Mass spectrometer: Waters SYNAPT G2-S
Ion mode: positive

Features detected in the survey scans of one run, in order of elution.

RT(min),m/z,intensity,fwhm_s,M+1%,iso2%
1.65,277.118,2.5e3,11,-,-
1.65,221.128,1.6e3,9,-,-
1.65,263.102,1.1e3,17,-,-
1.67,253.154,7.1e3,6,-,-
1.67,156.102,4.9e3,9,-,-
1.67,155.070,4.2e3,7,-,-
1.67,178.087,3.6e3,7,-,-
1.67,123.044,3.0e3,10,-,-
1.67,219.114,2.5e3,9,-,-
1.68,152.071,4.1e3,8,-,-
1.70,623.123,5.2e3,7,-,-
1.70,183.113,2.9e3,7,-,-
1.70,114.066,1.9e3,20,-,-
1.72,401.237,3.5e3,4,-,-
1.73,223.096,6.0e3,4,-,-
1.73,133.086,4.9e3,12,-,-
1.73,241.106,4.8e3,8,-,-
1.73,181.086,4.6e3,4,-,-
1.73,208.060,3.6e3,4,-,-
1.73,212.128,1.2e3,4,-,-
1.75,317.119,1.7e3,5,-,-
1.77,202.107,3.9e3,3,-,-
1.77,241.086,2.6e3,5,-,-
1.77,149.060,2.2e3,9,-,-
1.79,137.060,7.3e3,4,-,-
1.79,889.926,6.3e3,5,-,-
1.79,283.165,5.2e3,4,-,-
1.79,332.134,5.2e3,4,-,-
1.79,130.050,4.3e3,7,-,-
1.79,225.123,3.9e3,7,-,-
1.79,211.144,3.6e3,5,-,-
1.79,131.086,2.9e3,6,-,-
1.79,445.264,2.9e3,4,-,-
1.79,138.056,9.9e2,6,-,-
1.80,254.102,7.0e3,4,-,-
1.80,283.129,3.6e3,11,-,-
1.80,178.086,3.4e3,5,-,-
1.80,205.097,3.3e3,6,-,-
1.80,237.159,2.2e3,5,-,-
1.80,265.155,1.9e3,16,-,-
1.82,134.060,7.1e3,4,-,-
1.82,192.103,5.9e3,5,-,-
1.82,180.102,4.7e3,5,-,-
1.82,427.135,4.4e3,3,-,-
1.82,149.096,3.8e3,16,-,-
1.82,198.112,3.0e3,4,-,-
1.82,178.050,2.4e3,4,-,-
1.82,145.102,2.4e3,6,-,-
1.82,167.106,2.1e3,8,-,-
1.82,121.065,2.0e3,22,-,-
1.82,238.107,2.0e3,12,-,-
1.82,164.107,1.9e3,10,-,-
1.82,153.091,1.8e3,8,-,-
1.84,271.060,7.3e3,4,-,-
1.84,242.139,2.0e3,14,-,-
1.84,152.107,1.7e3,5,-,-
1.84,229.119,1.1e3,8,-,-
1.85,227.139,6.2e3,5,-,-
1.85,565.154,2.9e3,5,-,-
1.85,163.076,2.1e3,6,-,-
1.85,168.102,2.1e3,6,-,-
1.85,135.081,1.6e3,15,-,-
1.87,174.092,6.8e3,6,-,-
1.87,209.128,5.0e3,6,-,-
1.87,266.139,4.0e3,3,-,-
1.87,181.086,3.2e3,5,-,-
1.87,232.134,1.7e3,9,-,-
1.87,193.123,1.1e3,16,-,-
1.89,177.055,7.0e3,6,-,-
1.89,166.087,6.5e3,4,-,-
1.89,189.127,6.2e3,7,-,-
1.89,180.066,4.5e3,7,-,-
1.89,207.138,3.7e3,8,-,-
1.89,231.113,3.0e3,10,-,-
1.92,109.102,5.6e3,4,-,-
1.92,331.132,2.8e3,4,-,-
1.92,158.080,2.7e3,7,-,-
1.92,143.072,2.6e3,11,-,-
1.92,345.158,2.1e3,9,-,-
1.93,158.097,5.1e3,5,-,-
1.93,176.072,3.7e3,6,-,-
1.93,176.107,3.6e3,12,-,-
1.93,122.060,3.2e3,4,-,-
1.93,162.092,3.2e3,5,-,-
1.93,128.071,2.8e3,5,-,-
1.93,148.076,2.6e3,7,-,-
1.95,191.143,2.3e3,7,-,-
1.95,550.342,2.3e3,5,-,-
1.95,425.177,2.1e3,3,-,-
1.95,173.132,1.9e3,5,-,-
1.95,252.123,1.8e3,15,-,-
1.97,287.055,3.1e3,5,-,-
1.97,275.103,1.9e3,4,-,-
1.99,285.123,7.3e3,5,15,-
1.99,302.149,6.6e3,5,-,-
1.99,179.107,4.3e3,4,-,-
1.99,136.076,3.1e3,3,-,-
1.99,159.091,1.2e3,5,-,-
2.00,303.154,4.9e3,4,-,-
2.00,177.102,3.3e3,4,-,-
2.00,105.070,1.3e3,32,-,-
2.02,170.081,5.8e3,7,-,-
2.02,151.112,5.6e3,3,-,-
2.02,123.117,5.0e3,4,-,-
2.02,195.076,1.6e3,6,-,-
2.02,371.131,1.1e3,6,-,-
2.04,195.101,1.1e3,16,-,-
2.05,192.102,2.9e3,4,-,-
2.05,279.134,2.7e3,3,-,-
2.05,206.082,1.6e3,6,-,-
2.05,213.124,1.2e3,11,-,-
2.07,242.139,4.9e3,4,-,-
2.07,118.066,3.0e3,5,-,-
2.07,144.045,2.5e3,6,-,-
2.07,137.096,2.0e3,6,-,-
2.07,236.091,1.7e3,5,-,-
2.07,267.121,1.6e3,15,-,-
2.07,149.060,1.3e3,8,-,-
2.07,224.128,1.3e3,6,-,-
2.07,174.055,9.7e2,7,-,-
2.07,859.780,9.0e2,5,-,-
2.07,163.075,7.5e2,16,-,-
2.07,269.136,6.0e2,13,-,-
2.09,194.081,4.6e3,4,-,-
2.09,128.050,3.8e3,4,-,-
2.09,177.091,1.0e3,15,-,-
2.11,253.154,6.7e3,4,-,-
2.11,274.107,5.8e3,3,-,-
2.11,191.106,5.7e3,4,-,-
2.11,154.123,5.7e3,6,-,-
2.11,149.096,5.6e3,4,-,-
2.11,187.123,5.0e3,3,-,-
2.11,353.083,4.1e3,5,-,-
2.11,249.110,3.7e3,4,-,-
2.11,227.127,3.4e3,4,-,-
2.11,120.081,2.9e3,4,-,-
2.11,167.107,2.7e3,7,-,-
2.11,131.086,2.5e3,4,-,-
2.11,145.102,1.8e3,8,-,-
2.11,175.112,1.2e3,17,-,-
2.11,148.112,1.2e3,6,-,-
2.11,147.117,1.2e3,29,-,-
2.11,805.765,1.0e3,12,73,-
2.11,107.050,9.3e2,8,-,-
2.11,153.092,7.2e2,4,-,-
2.12,331.136,6.8e3,3,-,-
2.12,150.091,5.2e3,6,-,-
2.12,163.112,3.5e3,6,-,-
2.12,223.144,3.5e3,6,-,-
2.12,162.092,3.4e3,5,-,-
2.12,197.117,2.7e3,4,-,-
2.12,107.086,1.9e3,6,-,-
2.12,135.117,1.8e3,7,-,-
2.12,121.101,1.8e3,17,-,-
2.12,148.076,1.2e3,4,-,-
2.12,427.193,9.1e2,9,-,-
2.14,202.097,6.1e3,5,-,-
2.14,279.170,2.0e3,9,-,-
2.14,209.154,1.8e3,15,-,-
2.14,233.118,1.5e3,9,-,-
2.14,751.411,1.3e3,5,-,-
2.14,161.096,9.2e2,26,-,-
2.14,247.132,5.5e2,11,-,-
2.16,211.144,6.1e3,4,-,-
2.16,205.122,1.0e3,19,-,-
2.16,768.076,6.8e2,5,-,-
2.19,184.097,2.8e3,10,-,-
2.19,147.080,1.7e3,16,-,-
2.19,177.055,1.0e3,6,-,-
2.19,159.118,8.6e2,10,-,-
2.20,592.297,6.4e3,18,35,-
2.20,192.102,5.7e3,3,-,-
2.20,291.100,1.8e3,5,-,-
2.20,423.163,6.1e2,7,-,-
2.22,198.112,7.4e3,5,14,-
2.22,279.133,4.4e3,3,-,-
2.22,252.121,2.8e3,3,-,-
2.22,238.144,2.7e3,12,-,-
2.22,165.091,2.5e3,7,-,-
2.22,193.086,2.0e3,7,-,-
2.22,152.107,1.9e3,5,-,-
2.22,123.081,1.5e3,10,-,-
2.22,209.129,1.1e3,7,-,-
2.22,189.113,9.2e2,6,-,-
2.22,179.070,7.4e2,5,-,-
2.24,133.101,2.9e3,12,-,-
2.24,193.122,2.2e3,3,-,-
2.24,160.076,2.2e3,3,-,-
2.24,223.094,1.9e3,6,-,-
2.24,119.086,1.4e3,31,-,-
2.24,207.101,1.2e3,21,-,-
2.24,155.107,1.0e3,11,-,-
2.24,211.095,6.0e2,6,-,-
2.27,109.065,6.4e3,5,-,-
2.27,463.255,2.1e3,14,30,-
2.27,344.206,1.6e3,9,-,-
2.29,351.137,4.0e3,5,-,-
2.29,274.107,1.6e3,7,-,-
2.29,357.152,1.5e3,5,-,-
2.29,285.076,1.2e3,8,-,-
